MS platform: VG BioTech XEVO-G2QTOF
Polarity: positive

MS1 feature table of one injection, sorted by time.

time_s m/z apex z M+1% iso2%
247 371.208 9.4e2 - - -
247 578.320 4.8e2 1 17 -
247 452.110 8.7e2 - - -
247 578.312 4.9e2 1 16 -
247 533.256 4.1e2 - - -
247 285.041 4.0e2 - - -
247 110.020 5.1e2 - - -
248 981.353 5.1e2 - - -
248 192.147 4.7e2 - - -
248 666.221 5.6e2 - - -
248 448.100 7.6e2 - - -
248 285.035 4.0e2 - - -
248 289.068 3.5e2 - - -
248 447.095 6.2e2 - - -
249 449.055 7.1e2 - - -
249 447.087 3.7e2 - - -
249 304.052 5.6e2 - - -
249 448.110 4.1e2 - - -
249 193.159 5.3e2 - - -
250 175.148 5.7e2 - - -
250 839.303 3.9e2 1 46 -
250 653.161 5.1e2 - - -
250 452.113 3.4e2 - - -
251 671.163 7.0e2 1 28 -
252 821.303 3.7e2 - - -
252 653.153 6.3e2 - - -
252 355.102 3.4e2 - - -
252 130.966 4.1e2 - - -
252 581.189 5.5e2 - - -
252 613.183 5.1e2 - - -
252 613.197 8.0e2 - - -
252 163.041 5.7e2 - - -
252 344.145 4.2e2 - - -
252 225.151 3.5e2 - - -
253 451.104 5.5e2 - - -
253 613.204 5.3e2 - - -
253 506.204 4.1e2 - - -
253 163.112 4.6e2 - - -
253 835.274 7.2e2 1 51 -
253 233.118 7.6e2 - - -
253 111.020 5.4e2 - - -
253 595.162 4.3e2 - - -
253 163.038 6.8e2 - - -
253 465.096 4.5e2 - - -
253 175.146 4.6e2 - - -
253 169.977 3.7e2 - - -
254 414.236 3.7e2 - - -
254 451.121 3.7e2 - - -
254 191.139 3.6e2 - - -
254 834.255 4.3e2 - - -
254 301.038 4.6e2 - - -
255 582.211 4.1e2 - - -
255 705.232 3.9e2 - - -
255 451.110 5.1e2 1 18 -
255 450.120 9.6e2 - - -
255 405.127 4.3e2 - - -
255 371.210 5.3e2 - - -
256 169.978 3.4e2 - - -
257 109.101 4.7e2 - - -
257 151.116 4.3e2 - - -
257 530.212 4.1e2 - - -
257 611.163 6.6e2 1 27 -
257 511.209 3.9e2 - - -
257 511.200 6.9e2 - - -
257 197.118 5.5e2 - - -
257 493.183 4.8e2 - - -
257 580.186 3.6e2 - - -
257 151.111 8.7e2 - - -
257 501.211 5.2e2 - - -
257 236.144 1.0e3 - - -
258 628.204 7.0e2 - - -
258 581.201 7.0e2 - - -
258 236.142 7.0e2 - - -
258 655.168 4.7e2 - - -
258 372.220 3.6e2 1 28 -
258 579.175 8.0e2 - - -
258 629.170 6.8e2 - - -
258 637.152 6.5e2 - - -
258 580.201 6.0e2 - - -
258 611.154 3.5e2 - - -
259 611.175 6.6e2 - - -
259 629.194 5.1e2 - - -
259 581.214 4.4e2 - - -
259 501.205 3.4e2 - - -
259 637.162 9.8e2 1 55 14
259 340.150 5.8e2 - - -
259 580.190 4.4e2 - - -
259 303.049 3.9e2 - - -
259 141.090 3.8e2 - - -
259 254.152 1.0e3 - - -
259 655.165 9.1e2 1 36 -
259 401.160 6.0e2 - - -
259 255.161 3.4e2 - - -
259 628.191 8.0e2 - - -
259 340.147 5.0e2 2 56 -
259 581.204 4.4e2 - - -
260 579.203 8.1e2 - - -
260 137.099 4.1e2 - - -
260 340.158 3.9e2 - - -
260 842.359 5.6e2 1 21 -
260 610.171 8.0e2 - - -
260 371.197 6.4e2 1 22 -
260 207.138 4.6e2 - - -
260 236.148 3.7e2 - - -
260 655.167 7.1e2 - - -
260 841.362 4.4e2 - - -
260 254.154 5.6e2 - - -
260 149.129 3.7e2 - - -
260 207.134 3.6e2 - - -
260 351.142 3.5e2 - - -
261 163.040 4.9e2 - - -
261 236.144 4.0e2 - - -
261 511.196 8.1e2 - - -
261 484.199 5.0e2 - - -
262 135.083 4.1e2 - - -
262 173.132 4.9e2 - - -
262 551.115 4.8e2 - - -
262 405.142 4.6e2 - - -
262 582.213 3.9e2 - - -
262 636.243 3.6e2 - - -
262 450.096 3.5e2 - - -
262 149.132 8.1e2 1 16 -
262 149.135 5.6e2 - - -
262 424.119 3.9e2 - - -
262 409.155 9.2e2 - - -
263 371.218 1.0e3 - - -
263 409.173 8.0e2 - - -
263 372.202 4.2e2 - - -
263 130.965 3.7e2 - - -
263 563.192 6.6e2 - - -
263 535.216 4.0e2 - - -
263 110.020 3.9e2 - - -
263 416.276 4.6e2 - - -
263 173.135 4.4e2 - - -
263 582.219 4.6e2 - - -
263 450.112 8.8e2 1 27 -
263 579.179 5.5e2 - - -
264 648.192 7.5e2 - - -
264 288.057 5.6e2 - - -
264 141.091 3.7e2 - - -
264 563.209 3.9e2 - - -
264 317.062 9.5e2 - - -
264 375.233 4.6e2 - - -
264 563.193 3.9e2 - - -
264 251.126 3.6e2 - - -
264 169.975 3.5e2 - - -
265 469.153 4.0e2 - - -
265 479.126 9.9e2 - - -
265 787.212 6.6e2 - - -
265 416.267 6.4e2 - - -
265 287.062 4.4e2 - - -
265 416.255 4.2e2 - - -
266 744.944 4.9e2 - - -
266 745.154 5.1e2 - - -
266 128.951 3.7e2 - - -
266 151.111 4.8e2 - - -
266 744.736 4.2e2 - - -
266 1018.420 7.4e2 - - -
266 480.127 3.5e2 - - -
266 499.196 4.4e2 - - -
266 416.271 5.7e2 - - -
266 930.923 3.5e2 - - -
266 163.036 3.4e2 - - -
267 409.151 6.2e2 - - -
267 834.288 5.9e2 - - -
267 579.185 4.4e2 - - -
267 610.177 3.8e2 - - -
267 233.115 3.4e2 - - -
267 479.120 7.7e2 - - -
267 192.149 3.6e2 - - -
267 371.209 8.4e2 - - -
267 163.039 5.6e2 - - -
267 371.201 9.7e2 - - -
267 409.166 9.0e2 - - -
267 604.248 6.4e2 - - -
268 130.967 4.8e2 - - -
268 583.220 6.7e2 - - -
268 565.222 3.6e2 - - -
268 609.172 7.0e2 - - -
268 604.247 6.9e2 - - -
268 605.263 3.6e2 - - -
268 169.977 3.6e2 - - -
269 835.265 7.7e2 - - -
269 609.154 4.0e2 - - -
269 128.950 3.9e2 - - -
269 565.210 3.5e2 - - -
269 835.289 8.2e2 - - -
269 233.118 3.5e2 - - -
270 449.096 4.7e2 1 40 -
270 163.041 3.8e2 - - -
270 272.065 5.4e2 - - -
270 836.283 5.1e2 - - -
270 130.967 3.6e2 - - -
270 192.144 6.3e2 - - -
270 273.076 4.8e2 - - -
270 650.211 4.6e2 - - -
270 435.125 9.7e2 - - -
270 649.202 5.5e2 - - -
270 835.299 9.0e2 - - -
271 637.266 6.2e2 - - -
